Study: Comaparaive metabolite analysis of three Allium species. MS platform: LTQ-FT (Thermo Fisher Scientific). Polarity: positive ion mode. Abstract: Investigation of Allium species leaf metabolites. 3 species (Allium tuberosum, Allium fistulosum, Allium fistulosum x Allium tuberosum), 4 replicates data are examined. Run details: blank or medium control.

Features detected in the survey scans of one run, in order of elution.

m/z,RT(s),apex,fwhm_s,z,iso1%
315.094,1640,9.0e4,13,-,-
235.181,1643,2.9e5,7,-,-
241.075,1651,1.4e5,9,-,-
235.180,1662,3.0e5,46,1,18
378.035,1665,3.3e5,40,-,-
377.041,1665,6.4e4,37,-,-
241.075,1676,1.7e5,7,-,-
224.012,1678,9.4e4,28,-,-
380.032,1680,1.5e5,111,-,-
282.101,1680,6.8e4,120,-,-
241.075,1684,1.7e5,7,1,8
235.180,1693,2.8e5,11,-,-
235.180,1708,3.0e5,15,1,3
315.093,1708,1.4e5,10,-,-
282.100,1708,8.1e4,13,-,-
241.075,1710,1.8e5,10,-,-
282.101,1716,8.6e4,14,-,-
377.041,1717,5.9e4,55,-,-
235.181,1719,2.7e5,8,1,20
224.012,1719,9.9e4,29,-,-
235.180,1723,3.1e5,22,-,-
241.074,1723,2.0e5,46,-,-
315.093,1727,1.3e5,8,-,-
378.036,1731,3.0e5,8,-,-
282.101,1735,8.1e4,25,-,-
534.052,1737,6.7e4,151,-,-
235.180,1741,3.2e5,39,1,13
241.075,1741,2.0e5,8,-,-
241.074,1747,2.1e5,35,-,-
224.012,1751,1.0e5,49,-,-
810.373,1753,5.8e4,1380,-,-
378.036,1768,3.1e5,8,-,-
235.180,1774,2.9e5,8,-,-
282.101,1776,8.5e4,14,1,11
235.180,1784,2.8e5,14,-,-
377.041,1784,6.4e4,82,-,-
241.075,1788,2.2e5,8,-,-
224.012,1797,1.2e5,33,-,-
241.074,1809,2.5e5,37,-,-
235.180,1811,3.2e5,75,1,16
380.032,1811,1.6e5,137,-,-
282.101,1823,1.1e5,65,-,-
224.012,1825,1.0e5,8,-,-
241.074,1827,2.7e5,22,-,-
379.040,1827,6.8e4,12,-,-
224.012,1831,1.2e5,36,-,-
377.041,1831,5.4e4,10,-,-
378.036,1833,3.1e5,8,-,-
377.041,1839,5.4e4,10,-,-
235.181,1843,2.7e5,8,-,-
223.064,1853,5.3e4,55,-,-
282.101,1860,1.1e5,39,-,-
378.036,1862,2.9e5,8,-,-
235.180,1866,3.0e5,31,-,-
241.074,1870,2.6e5,31,-,-
224.012,1880,1.3e5,55,-,-
377.041,1894,6.0e4,69,-,-
236.184,1894,5.3e4,79,-,-
241.075,1896,2.1e5,8,-,-
241.075,1908,2.5e5,8,-,-
235.181,1913,2.8e5,8,-,-
315.094,1917,2.5e5,8,-,-
235.180,1919,3.1e5,14,1,12
241.075,1921,2.8e5,8,-,-
241.074,1925,2.8e5,35,1,6
558.585,1929,5.2e4,37,-,-
235.180,1933,3.1e5,12,-,-
377.041,1935,6.5e4,72,-,-
609.290,1937,9.7e4,800,-,-
282.101,1939,1.2e5,12,-,-
223.064,1939,6.4e4,58,-,-
241.075,1945,2.7e5,8,-,-
224.012,1945,1.3e5,8,-,-
235.181,1947,3.0e5,8,1,17
241.074,1949,2.9e5,25,-,-
609.289,1962,1.1e5,37,1,29
241.074,1968,3.1e5,22,-,-
540.946,1968,5.9e4,87,-,-
241.074,1974,2.8e5,6,1,8
282.101,1974,1.2e5,10,-,-
235.180,1976,3.2e5,33,-,-
241.074,1978,3.0e5,8,1,7
224.012,1978,1.2e5,12,-,-
235.181,1980,2.9e5,8,1,15
241.074,1986,3.1e5,12,-,-
224.012,1986,1.5e5,17,-,-
235.181,1987,2.8e5,8,1,16
282.101,1987,1.3e5,8,-,-
316.092,1987,8.7e4,163,-,-
241.074,1993,3.2e5,15,-,-
235.181,1993,2.8e5,8,-,-
223.064,1995,5.9e4,30,-,-
235.180,1997,3.2e5,15,1,16
463.130,1997,6.9e4,118,-,-
282.101,2002,1.5e5,24,-,-
235.180,2008,3.0e5,11,1,14
241.074,2008,3.0e5,11,-,-
379.038,2010,7.3e4,216,-,-
811.918,2012,7.9e4,1486,-,-
241.074,2019,3.3e5,11,1,7
